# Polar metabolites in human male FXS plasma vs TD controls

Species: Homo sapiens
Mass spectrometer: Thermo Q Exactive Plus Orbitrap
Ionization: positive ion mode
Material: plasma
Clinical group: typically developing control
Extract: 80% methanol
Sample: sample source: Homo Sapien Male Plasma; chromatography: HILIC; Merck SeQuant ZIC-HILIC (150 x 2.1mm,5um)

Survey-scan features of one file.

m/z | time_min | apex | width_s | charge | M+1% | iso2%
263.236 | 1.83 | 8.5e5 | 11 | 1 | 22 | -
593.477 | 1.83 | 8.4e5 | 11 | 1 | 34 | -
579.498 | 1.83 | 7.1e5 | 9 | 1 | 44 | -
277.216 | 1.83 | 6.9e5 | 16 | 1 | 25 | -
597.508 | 1.83 | 5.4e5 | 10 | 1 | 41 | 36
557.456 | 1.83 | 5.3e5 | 10 | 1 | 35 | -
610.503 | 1.83 | 5.2e5 | 11 | 1 | 39 | -
663.453 | 1.83 | 4.9e5 | 9 | 1 | 45 | -
614.535 | 1.83 | 4.9e5 | 10 | 1 | 35 | -
84.396 | 1.86 | 1.1e6 | 11 | - | - | -
834.599 | 1.88 | 2.2e6 | 14 | 1 | 51 | -
502.316 | 1.88 | 1.4e6 | 13 | 1 | 32 | 8
485.289 | 1.88 | 1.4e6 | 13 | 1 | 47 | -
521.419 | 1.88 | 1.3e6 | 13 | 1 | 45 | -
251.200 | 1.88 | 8.0e5 | 14 | 1 | 17 | -
796.583 | 1.88 | 4.9e5 | 14 | 1 | 66 | -
782.568 | 1.90 | 4.0e7 | 14 | 1 | 48 | -
784.582 | 1.90 | 2.1e7 | 16 | 1 | 44 | -
810.599 | 1.90 | 1.1e7 | 16 | 1 | 49 | 27
806.568 | 1.90 | 1.0e7 | 13 | 1 | 56 | -
808.583 | 1.90 | 8.7e6 | 13 | 1 | 50 | -
780.552 | 1.90 | 4.5e6 | 16 | 1 | 54 | -
86.952 | 1.90 | 2.1e6 | 11 | - | - | -
794.604 | 1.90 | 1.9e6 | 16 | 1 | 46 | -
469.388 | 1.90 | 1.6e6 | 11 | 1 | 25 | -
766.573 | 1.90 | 1.3e6 | 16 | 1 | 45 | -
836.613 | 1.90 | 1.2e6 | 14 | 1 | 53 | 29
87.063 | 1.90 | 9.5e5 | 13 | - | - | -
87.175 | 1.90 | 8.9e5 | 7 | - | - | -
832.583 | 1.90 | 6.9e5 | 13 | 1 | 69 | -
792.588 | 1.90 | 6.7e5 | 13 | 1 | 49 | -
519.404 | 1.90 | 6.2e5 | 14 | 1 | 36 | -
467.372 | 1.90 | 5.9e5 | 13 | 1 | 28 | -
86.950 | 1.90 | 5.3e5 | 17 | - | - | -
758.568 | 1.93 | 8.5e7 | 17 | 1 | 45 | 19
786.599 | 1.93 | 2.0e7 | 18 | 1 | 48 | 13
84.285 | 1.93 | 4.5e6 | 16 | - | - | -
756.553 | 1.93 | 4.1e6 | 17 | 1 | 48 | -
84.396 | 1.93 | 2.0e6 | 14 | - | - | -
768.588 | 1.93 | 1.9e6 | 13 | 1 | 43 | 25
585.270 | 1.93 | 1.9e6 | 11 | 1 | 35 | 10
730.537 | 1.93 | 1.8e6 | 14 | 1 | 49 | -
84.284 | 1.93 | 1.3e6 | 18 | - | - | -
772.583 | 1.93 | 1.2e6 | 16 | 1 | 46 | 18
744.552 | 1.93 | 1.0e6 | 16 | 1 | 48 | -
742.573 | 1.93 | 9.0e5 | 17 | 1 | 50 | -
87.399 | 1.93 | 9.0e5 | 16 | - | - | -
223.169 | 1.93 | 5.9e5 | 17 | 1 | 23 | -
465.357 | 1.93 | 5.5e5 | 13 | 1 | 29 | -
299.138 | 1.93 | 5.2e5 | 10 | - | - | -
393.285 | 1.95 | 5.4e6 | 10 | 1 | 22 | 3
376.259 | 1.95 | 3.6e6 | 10 | 1 | 22 | -
732.552 | 1.97 | 1.8e6 | 17 | 1 | 42 | -
415.211 | 1.97 | 1.2e6 | 11 | 1 | 26 | -
754.537 | 1.97 | 7.2e5 | 17 | 1 | 48 | -
734.567 | 1.97 | 5.9e5 | 18 | 1 | 44 | -
744.588 | 1.97 | 5.7e5 | 18 | - | - | -
758.497 | 1.97 | 5.4e5 | 17 | - | - | -
149.023 | 1.97 | 5.3e5 | 14 | - | - | -
387.179 | 2.00 | 6.8e6 | 10 | 1 | 23 | 4
404.206 | 2.00 | 2.2e6 | 10 | 1 | 24 | -
432.237 | 2.00 | 1.4e6 | 10 | 1 | 26 | -
105.070 | 2.00 | 1.2e6 | 10 | - | - | -
258.242 | 2.02 | 1.5e6 | 10 | 1 | 17 | -
258.115 | 2.02 | 7.2e5 | 7 | - | - | -
243.183 | 2.02 | 5.3e5 | 11 | 2 | 37 | -
701.558 | 2.04 | 2.9e6 | 14 | 1 | 41 | -
675.542 | 2.07 | 1.9e6 | 14 | 1 | 42 | 10
158.154 | 2.07 | 1.1e6 | 9 | - | - | -
689.558 | 2.07 | 6.0e5 | 17 | 1 | 43 | -
703.573 | 2.09 | 5.0e6 | 21 | 1 | 43 | 12
104.107 | 2.09 | 2.2e6 | 6 | - | - | -
286.143 | 2.09 | 8.2e5 | 11 | - | - | -
729.589 | 2.09 | 7.7e5 | 17 | 1 | 45 | -
811.663 | 2.09 | 6.4e5 | 21 | - | - | -
526.292 | 2.09 | 5.1e5 | 11 | 1 | 31 | -
568.339 | 2.12 | 2.4e6 | 11 | 1 | 37 | -
502.292 | 2.12 | 1.1e6 | 10 | 1 | 32 | -
480.309 | 2.12 | 6.5e5 | 14 | 1 | 27 | -
813.681 | 2.12 | 5.7e5 | 28 | - | - | -
785.648 | 2.12 | 5.6e5 | 23 | 1 | 42 | -
524.370 | 2.14 | 3.5e7 | 13 | 1 | 29 | 5
546.355 | 2.14 | 4.3e6 | 13 | 1 | 32 | -
86.097 | 2.14 | 3.2e6 | 11 | - | - | -
478.292 | 2.14 | 2.9e6 | 11 | 1 | 27 | -
570.355 | 2.14 | 9.0e5 | 11 | 1 | 35 | -
424.341 | 2.14 | 6.2e5 | 11 | 1 | 34 | -
125.000 | 2.14 | 5.5e5 | 27 | - | - | -
522.355 | 2.16 | 2.4e7 | 11 | 1 | 28 | -
544.339 | 2.16 | 1.4e7 | 13 | 1 | 30 | -
184.073 | 2.16 | 2.7e6 | 28 | 1 | 6 | -
542.322 | 2.16 | 1.7e6 | 14 | 1 | 32 | -
204.105 | 2.16 | 1.0e6 | 9 | - | - | -
480.344 | 2.16 | 1.0e6 | 13 | 1 | 26 | -
400.342 | 2.16 | 5.9e5 | 13 | 1 | 27 | -
454.292 | 2.16 | 5.3e5 | 10 | - | - | -
520.339 | 2.19 | 9.7e7 | 13 | 1 | 29 | -
510.355 | 2.19 | 2.2e6 | 13 | 1 | 29 | -
508.376 | 2.19 | 5.8e5 | 11 | 1 | 30 | -
496.339 | 2.21 | 1.4e8 | 13 | 1 | 27 | 5
290.268 | 2.21 | 7.9e6 | 10 | 1 | 16 | 2
518.322 | 2.21 | 2.8e6 | 14 | 1 | 28 | -
494.324 | 2.23 | 4.4e6 | 11 | 1 | 29 | -
482.324 | 2.23 | 2.1e6 | 13 | 1 | 25 | -
482.360 | 2.26 | 9.2e5 | 13 | 1 | 33 | -
230.247 | 2.26 | 5.0e5 | 11 | - | - | -
468.308 | 2.28 | 4.7e6 | 10 | 1 | 23 | 4
585.270 | 2.28 | 2.3e6 | 10 | 1 | 39 | 9
226.180 | 2.28 | 7.2e5 | 7 | - | - | -
368.279 | 2.28 | 6.9e5 | 9 | 1 | 22 | -
432.310 | 2.30 | 1.8e6 | 10 | 1 | 29 | 4
414.299 | 2.30 | 1.7e6 | 10 | 1 | 27 | -
450.321 | 2.30 | 1.2e6 | 10 | 1 | 29 | -
343.295 | 2.33 | 1.9e6 | 9 | 1 | 22 | -
344.279 | 2.33 | 5.6e5 | 9 | - | - | -
123.055 | 2.35 | 2.7e6 | 9 | - | - | -
342.263 | 2.35 | 5.5e5 | 10 | - | - | -
512.334 | 2.38 | 1.3e6 | 9 | 1 | 26 | -
127.123 | 2.38 | 1.1e6 | 40 | - | - | -
271.165 | 2.38 | 6.6e5 | 7 | - | - | -
316.248 | 2.40 | 1.7e6 | 7 | 1 | 16 | -
328.248 | 2.40 | 7.8e5 | 7 | 1 | 20 | 11
104.107 | 2.42 | 1.4e7 | 13 | - | - | -
195.087 | 2.42 | 9.6e6 | 7 | 1 | 8 | -
314.232 | 2.42 | 4.9e6 | 7 | 1 | 17 | 2
302.196 | 2.42 | 1.7e6 | 9 | 1 | 17 | -
239.148 | 2.42 | 9.1e5 | 7 | - | - | -
239.139 | 2.42 | 8.4e5 | 14 | 1 | 12 | -
302.232 | 2.42 | 6.1e5 | 7 | - | - | -
248.131 | 2.42 | 6.1e5 | 4 | - | - | -
466.316 | 2.42 | 6.1e5 | 7 | - | - | -
86.097 | 2.45 | 5.6e6 | 72 | - | - | -
310.201 | 2.45 | 5.6e6 | 7 | 1 | 17 | -
288.216 | 2.45 | 1.4e6 | 7 | - | - | -
312.216 | 2.45 | 9.4e5 | 9 | 1 | 23 | -
520.508 | 2.45 | 7.9e5 | 30 | 1 | 45 | -
185.128 | 2.47 | 3.4e6 | 13 | 1 | 10 | -
308.185 | 2.47 | 8.7e5 | 10 | 1 | 22 | -
166.097 | 2.47 | 6.9e5 | 194 | - | - | -
126.091 | 2.47 | 6.6e5 | 16 | - | - | -
104.071 | 2.50 | 1.7e6 | 132 | - | - | -
195.123 | 2.50 | 8.0e5 | 17 | 1 | 11 | -
286.201 | 2.52 | 5.2e6 | 20 | 1 | 16 | 1
88.076 | 2.52 | 4.6e6 | 14 | - | - | -
194.084 | 2.52 | 1.1e6 | 47 | - | - | -
104.107 | 2.54 | 1.4e7 | 13 | - | - | -
114.091 | 2.57 | 2.1e7 | 11 | 1 | 7 | -
122.081 | 2.57 | 1.1e7 | 60 | - | - | -
125.071 | 2.57 | 2.5e6 | 52 | - | - | -
95.061 | 2.59 | 8.3e5 | 37 | - | - | -
119.090 | 2.59 | 7.5e5 | 39 | - | - | -
239.106 | 2.66 | 8.2e5 | 103 | - | - | -
105.111 | 2.69 | 9.0e5 | 149 | - | - | -
127.123 | 2.69 | 8.5e5 | 6 | - | - | -
144.982 | 2.69 | 6.4e5 | 37 | - | - | -
247.166 | 2.69 | 6.4e5 | 26 | - | - | -
123.055 | 2.71 | 3.8e6 | 29 | - | - | -
123.085 | 2.71 | 5.1e5 | 126 | - | - | -
171.149 | 2.73 | 2.2e6 | 79 | - | - | -
127.087 | 2.78 | 5.8e5 | 33 | - | - | -
100.076 | 2.81 | 1.0e7 | 13 | 1 | 6 | -
127.123 | 2.81 | 1.3e6 | 9 | - | - | -
72.081 | 2.81 | 5.2e5 | 39 | - | - | -
91.055 | 2.81 | 5.1e5 | 34 | - | - | -
74.097 | 2.83 | 2.2e6 | 59 | - | - | -
151.096 | 2.83 | 7.3e5 | 16 | - | - | -
181.072 | 2.85 | 3.3e6 | 14 | 1 | 8 | -
127.087 | 2.93 | 5.9e5 | 23 | - | - | -
123.055 | 2.95 | 3.7e6 | 9 | - | - | -
127.050 | 3.00 | 5.1e5 | 6 | - | - | -
265.118 | 3.07 | 1.0e6 | 36 | 1 | 17 | -
91.055 | 3.09 | 6.4e5 | 17 | - | - | -
202.180 | 3.12 | 1.6e6 | 24 | 1 | 11 | -
127.123 | 3.17 | 1.8e6 | 24 | - | - | -
79.022 | 3.17 | 7.1e5 | 14 | - | - | -
123.055 | 3.21 | 6.0e6 | 19 | 1 | 6 | -
130.159 | 3.21 | 9.4e5 | 14 | - | - | -
124.087 | 3.29 | 2.4e6 | 29 | - | - | -
90.092 | 3.29 | 7.1e5 | 22 | - | - | -
88.076 | 3.31 | 5.0e6 | 7 | - | - | -
91.055 | 3.31 | 8.1e5 | 13 | - | - | -
153.066 | 3.36 | 3.0e6 | 16 | 1 | 8 | -
95.061 | 3.36 | 7.7e5 | 29 | - | - | -
104.118 | 3.38 | 5.4e5 | 26 | - | - | -
130.159 | 3.41 | 1.0e6 | 9 | - | - | -
148.097 | 3.41 | 5.0e5 | 202 | - | - | -
178.122 | 3.43 | 4.8e7 | 65 | 1 | 12 | -
246.170 | 3.43 | 1.4e6 | 26 | 1 | 12 | -
90.092 | 3.43 | 1.0e6 | 24 | - | - | -
144.982 | 3.43 | 7.2e5 | 143 | - | - | -
127.087 | 3.43 | 5.9e5 | 20 | 1 | 10 | -
121.040 | 3.48 | 7.5e5 | 6 | - | - | -
74.097 | 3.50 | 2.3e6 | 9 | - | - | -
91.055 | 3.50 | 9.4e5 | 24 | - | - | -
276.195 | 3.53 | 7.2e5 | 174 | - | - | -
281.105 | 3.53 | 5.2e5 | 23 | 1 | 20 | 34
140.118 | 3.55 | 8.2e5 | 75 | - | - | -
121.040 | 3.57 | 3.1e6 | 7 | - | - | -
139.050 | 3.62 | 1.9e6 | 19 | 1 | 7 | -
157.170 | 3.65 | 5.8e5 | 30 | 1 | 13 | -
140.118 | 3.74 | 8.8e5 | 9 | - | - | -
127.087 | 3.77 | 5.7e5 | 10 | - | - | -
142.086 | 3.79 | 1.1e6 | 13 | 1 | 8 | -
168.069 | 3.84 | 2.4e6 | 176 | - | - | -
104.107 | 3.86 | 1.1e7 | 49 | - | - | -
86.097 | 3.86 | 3.0e6 | 75 | - | - | -
127.123 | 3.86 | 1.9e6 | 89 | - | - | -
206.025 | 3.86 | 1.1e6 | 124 | 1 | 6 | -
247.144 | 3.96 | 2.9e7 | 20 | 1 | 15 | 1
150.112 | 3.96 | 1.6e6 | 23 | 1 | 8 | -
130.159 | 3.96 | 9.0e5 | 9 | - | - | -
72.081 | 3.96 | 6.1e5 | 62 | - | - | -
188.070 | 3.98 | 1.0e7 | 20 | 1 | 11 | -
146.060 | 3.98 | 6.4e5 | 20 | 1 | 9 | -
285.099 | 3.98 | 5.3e5 | 22 | 1 | 20 | -
232.154 | 4.03 | 2.0e6 | 24 | 1 | 13 | -
127.087 | 4.05 | 5.8e5 | 13 | - | - | -
104.118 | 4.10 | 5.2e5 | 45 | - | - | -
88.076 | 4.15 | 5.1e6 | 43 | - | - | -
95.061 | 4.15 | 7.5e5 | 24 | - | - | -
72.081 | 4.20 | 7.2e5 | 27 | - | - | -
222.116 | 4.24 | 6.8e5 | 20 | 1 | 14 | -
160.133 | 4.27 | 5.0e5 | 20 | 1 | 9 | -
250.051 | 4.36 | 7.8e5 | 124 | - | - | -
88.076 | 4.39 | 5.4e6 | 26 | - | - | -
105.102 | 4.39 | 3.7e6 | 124 | - | - | -
113.107 | 4.39 | 2.8e6 | 121 | - | - | -
214.082 | 4.39 | 9.5e5 | 17 | 1 | 7 | -
127.087 | 4.39 | 6.0e5 | 10 | - | - | -
136.062 | 4.41 | 7.9e6 | 134 | 1 | 6 | 2
126.055 | 4.41 | 1.2e6 | 192 | 1 | 7 | -
173.092 | 4.53 | 1.4e6 | 23 | 1 | 9 | -
115.087 | 4.53 | 1.3e6 | 73 | - | - | -
130.159 | 4.53 | 1.1e6 | 54 | - | - | -
145.097 | 4.58 | 5.7e5 | 31 | - | - | -
114.078 | 4.58 | 5.0e5 | 21 | - | - | -
104.107 | 4.60 | 1.3e7 | 47 | - | - | -
152.022 | 4.60 | 2.6e6 | 17 | - | - | -
114.062 | 4.60 | 2.3e6 | 13 | - | - | -
166.072 | 4.60 | 8.4e5 | 21 | - | - | -
247.166 | 4.60 | 6.5e5 | 145 | - | - | -
114.057 | 4.60 | 5.1e5 | 19 | - | - | -
136.048 | 4.63 | 3.3e6 | 19 | 1 | 5 | -
114.066 | 4.65 | 4.0e8 | 17 | 1 | 5 | -
227.125 | 4.65 | 1.9e7 | 14 | 1 | 10 | -
115.063 | 4.65 | 4.6e6 | 16 | 1 | 5 | -
73.077 | 4.65 | 7.5e5 | 99 | - | - | -
281.127 | 4.65 | 6.8e5 | 14 | - | - | -
249.107 | 4.65 | 6.0e5 | 13 | - | - | -
130.123 | 4.65 | 5.4e5 | 130 | - | - | -
95.061 | 4.70 | 8.3e5 | 26 | - | - | -
114.080 | 4.70 | 6.2e5 | 19 | - | - | -
114.054 | 4.70 | 6.2e5 | 11 | - | - | -
114.058 | 4.70 | 4.9e5 | 7 | - | - | -
114.070 | 4.72 | 2.2e6 | 16 | - | - | -
114.073 | 4.72 | 5.6e5 | 19 | - | - | -
118.086 | 4.75 | 1.9e7 | 145 | - | - | -
218.138 | 4.75 | 7.1e6 | 19 | 1 | 11 | -
141.066 | 4.75 | 2.6e6 | 6 | - | - | -
121.084 | 4.75 | 1.3e6 | 6 | - | - | -
215.139 | 4.75 | 7.5e5 | 16 | - | - | -
114.055 | 4.75 | 6.6e5 | 16 | - | - | -
74.097 | 4.77 | 4.0e6 | 73 | - | - | -
95.061 | 4.77 | 1.3e6 | 6 | - | - | -
138.102 | 4.77 | 1.2e6 | 135 | - | - | -
86.060 | 4.77 | 8.9e5 | 29 | - | - | -
166.086 | 4.82 | 2.4e7 | 14 | 1 | 10 | -
120.081 | 4.82 | 2.3e7 | 14 | - | - | -
115.063 | 4.82 | 2.1e6 | 9 | - | - | -
172.106 | 4.82 | 1.6e6 | 14 | 1 | 5 | -
103.054 | 4.82 | 1.6e6 | 14 | 1 | 11 | -
90.092 | 4.82 | 1.3e6 | 85 | - | - | -
126.101 | 4.82 | 1.2e6 | 14 | - | - | -
241.154 | 4.82 | 6.0e5 | 23 | - | - | -
141.066 | 4.84 | 3.1e6 | 14 | 1 | 5 | -
175.108 | 4.84 | 1.3e6 | 16 | 1 | 8 | -
140.118 | 4.84 | 1.1e6 | 67 | - | - | -
104.118 | 4.84 | 8.1e5 | 10 | - | - | -
114.063 | 4.84 | 7.4e5 | 6 | - | - | -
158.117 | 4.86 | 1.7e7 | 17 | 1 | 9 | -
95.061 | 4.86 | 1.4e6 | 11 | - | - | -
146.081 | 4.86 | 7.5e5 | 31 | - | - | -
127.087 | 4.89 | 6.6e5 | 27 | - | - | -
88.076 | 4.91 | 6.0e6 | 17 | - | - | -
180.138 | 4.91 | 6.1e5 | 50 | - | - | -
229.154 | 4.94 | 5.0e6 | 19 | 1 | 14 | -
72.081 | 4.94 | 1.0e6 | 31 | - | - | -
113.108 | 5.01 | 3.6e6 | 78 | 1 | 6 | -
145.133 | 5.01 | 8.5e5 | 145 | - | - | -
141.102 | 5.01 | 8.4e5 | 33 | - | - | -
136.062 | 5.03 | 7.8e6 | 63 | - | - | -
74.097 | 5.03 | 4.6e6 | 14 | - | - | -
123.055 | 5.03 | 2.9e6 | 23 | - | - | -
131.118 | 5.03 | 1.8e6 | 174 | - | - | -
130.159 | 5.03 | 1.0e6 | 7 | - | - | -
143.118 | 5.03 | 5.6e5 | 17 | - | - | -
115.087 | 5.06 | 1.3e6 | 13 | - | - | -
137.046 | 5.08 | 6.2e6 | 14 | 1 | 6 | -
72.081 | 5.08 | 1.0e6 | 7 | - | - | -
159.028 | 5.08 | 8.8e5 | 17 | - | - | -
104.118 | 5.13 | 1.2e6 | 21 | - | - | -
127.123 | 5.13 | 1.1e6 | 6 | - | - | -
112.087 | 5.13 | 7.2e5 | 192 | - | - | -
126.103 | 5.13 | 6.7e5 | 30 | - | - | -
72.081 | 5.15 | 1.2e6 | 9 | - | - | -
73.077 | 5.20 | 7.4e5 | 21 | - | - | -
178.086 | 5.22 | 8.8e5 | 16 | 1 | 9 | -
146.060 | 5.25 | 6.2e5 | 17 | - | - | -
144.117 | 5.27 | 5.4e5 | 10 | - | - | -
182.058 | 5.29 | 1.7e6 | 20 | 1 | 10 | -
209.092 | 5.29 | 6.2e5 | 17 | - | - | -
144.102 | 5.32 | 2.9e8 | 16 | 1 | 0 | -
145.105 | 5.32 | 2.2e7 | 16 | 1 | 3 | -
132.102 | 5.32 | 1.9e7 | 29 | 1 | 7 | 1
86.097 | 5.32 | 9.3e6 | 17 | - | - | -
309.178 | 5.32 | 6.1e5 | 13 | - | - | -
95.061 | 5.34 | 1.2e6 | 13 | - | - | -
287.196 | 5.34 | 1.1e6 | 11 | 1 | 16 | -
269.124 | 5.34 | 5.7e5 | 16 | - | - | -
325.152 | 5.34 | 5.0e5 | 17 | 1 | 26 | -
84.081 | 5.39 | 9.9e5 | 7 | - | - | -
168.077 | 5.41 | 1.9e6 | 17 | 1 | 8 | 4
72.081 | 5.41 | 1.1e6 | 16 | - | - | -
87.092 | 5.41 | 9.0e5 | 40 | - | - | -
124.087 | 5.44 | 6.7e6 | 26 | 1 | 6 | -
76.076 | 5.44 | 6.3e6 | 7 | - | - | -
74.097 | 5.44 | 5.4e6 | 24 | - | - | -
123.055 | 5.44 | 2.3e6 | 17 | - | - | -
202.118 | 5.44 | 7.1e5 | 17 | - | - | -
85.029 | 5.46 | 6.8e5 | 7 | - | - | -
219.170 | 5.48 | 2.6e6 | 11 | 1 | 13 | -
126.103 | 5.48 | 7.1e5 | 11 | - | - | -
88.076 | 5.51 | 7.3e6 | 44 | - | - | -
84.081 | 5.51 | 7.1e6 | 6 | 1 | 8 | -
105.102 | 5.51 | 5.6e6 | 49 | - | - | -
123.055 | 5.51 | 2.8e6 | 23 | - | - | -
151.144 | 5.51 | 8.1e5 | 9 | - | - | -
204.123 | 5.53 | 9.5e7 | 16 | 1 | 10 | 1
186.112 | 5.53 | 9.8e5 | 14 | - | - | -
85.029 | 5.53 | 9.5e5 | 11 | - | - | -
239.106 | 5.56 | 1.6e6 | 14 | 1 | 6 | -
130.086 | 5.58 | 4.5e7 | 14 | 1 | 6 | -
86.097 | 5.58 | 1.0e7 | 7 | 1 | 6 | -
84.081 | 5.58 | 9.8e6 | 9 | 1 | 6 | -
104.071 | 5.58 | 1.4e6 | 18 | - | - | -
160.097 | 5.58 | 6.3e5 | 14 | - | - | -
106.086 | 5.60 | 2.0e6 | 17 | - | - | -
139.119 | 5.60 | 9.1e5 | 30 | - | - | -
92.111 | 5.60 | 5.6e5 | 16 | - | - | -
86.097 | 5.65 | 8.8e6 | 10 | 1 | 7 | -
193.154 | 5.65 | 2.6e6 | 9 | 1 | 10 | -
140.068 | 5.67 | 1.7e6 | 14 | - | - | -
118.086 | 5.70 | 8.1e8 | 16 | 1 | 0 | -
119.090 | 5.70 | 4.4e7 | 16 | 1 | 2 | 1
74.097 | 5.70 | 5.7e6 | 7 | - | - | -
140.118 | 5.70 | 1.4e6 | 61 | - | - | -
104.053 | 5.72 | 7.9e5 | 14 | - | - | -
164.092 | 5.72 | 5.0e5 | 14 | - | - | -
132.102 | 5.74 | 8.6e6 | 10 | - | - | -
150.058 | 5.74 | 5.8e6 | 14 | 1 | 8 | 6
118.077 | 5.74 | 1.5e6 | 7 | - | - | -
118.095 | 5.74 | 1.2e6 | 11 | - | - | -
118.079 | 5.74 | 1.0e6 | 16 | - | - | -
118.127 | 5.74 | 9.7e5 | 18 | - | - | -
156.042 | 5.77 | 5.6e6 | 21 | 1 | 5 | 9
235.165 | 5.77 | 4.1e6 | 13 | 1 | 11 | -
257.147 | 5.77 | 3.9e6 | 16 | 1 | 8 | -
273.121 | 5.77 | 3.0e6 | 16 | 1 | 9 | 8
138.102 | 5.77 | 2.2e6 | 36 | - | - | -
104.118 | 5.77 | 1.6e6 | 36 | - | - | -
90.092 | 5.77 | 1.3e6 | 56 | - | - | -
87.092 | 5.77 | 9.4e5 | 23 | - | - | -
118.104 | 5.77 | 6.6e5 | 11 | - | - | -
118.102 | 5.77 | 6.3e5 | 10 | - | - | -
118.076 | 5.77 | 5.1e5 | 14 | - | - | -
118.083 | 5.79 | 3.6e6 | 17 | - | - | -
130.159 | 5.79 | 2.8e6 | 10 | - | - | -
133.032 | 5.79 | 2.1e6 | 16 | - | - | -
156.072 | 5.79 | 1.1e6 | 14 | - | - | -
118.101 | 5.79 | 8.4e5 | 16 | - | - | -
206.024 | 5.79 | 7.6e5 | 14 | - | - | -
118.128 | 5.79 | 7.2e5 | 9 | - | - | -
118.046 | 5.79 | 6.6e5 | 9 | - | - | -
188.070 | 5.82 | 2.1e7 | 17 | 1 | 13 | -
205.097 | 5.82 | 1.2e7 | 16 | 1 | 13 | -
146.060 | 5.82 | 1.0e6 | 16 | - | - | -
159.091 | 5.82 | 6.2e5 | 19 | - | - | -
144.081 | 5.82 | 5.5e5 | 17 | - | - | -
88.076 | 5.84 | 7.1e6 | 14 | - | - | -
130.086 | 5.84 | 5.2e6 | 10 | - | - | -
249.060 | 5.84 | 6.5e5 | 17 | - | - | -
127.087 | 5.89 | 1.0e6 | 60 | - | - | -
130.159 | 5.91 | 3.0e6 | 19 | 1 | 9 | -
139.058 | 5.91 | 7.9e5 | 6 | - | - | -
88.076 | 5.96 | 7.9e6 | 6 | - | - | -
126.103 | 5.96 | 9.5e5 | 28 | - | - | -
115.123 | 5.96 | 6.5e5 | 16 | - | - | -
138.055 | 5.98 | 1.6e7 | 14 | 1 | 7 | 5
139.050 | 5.98 | 1.1e7 | 14 | 1 | 7 | -
121.040 | 5.98 | 4.9e5 | 13 | - | - | -
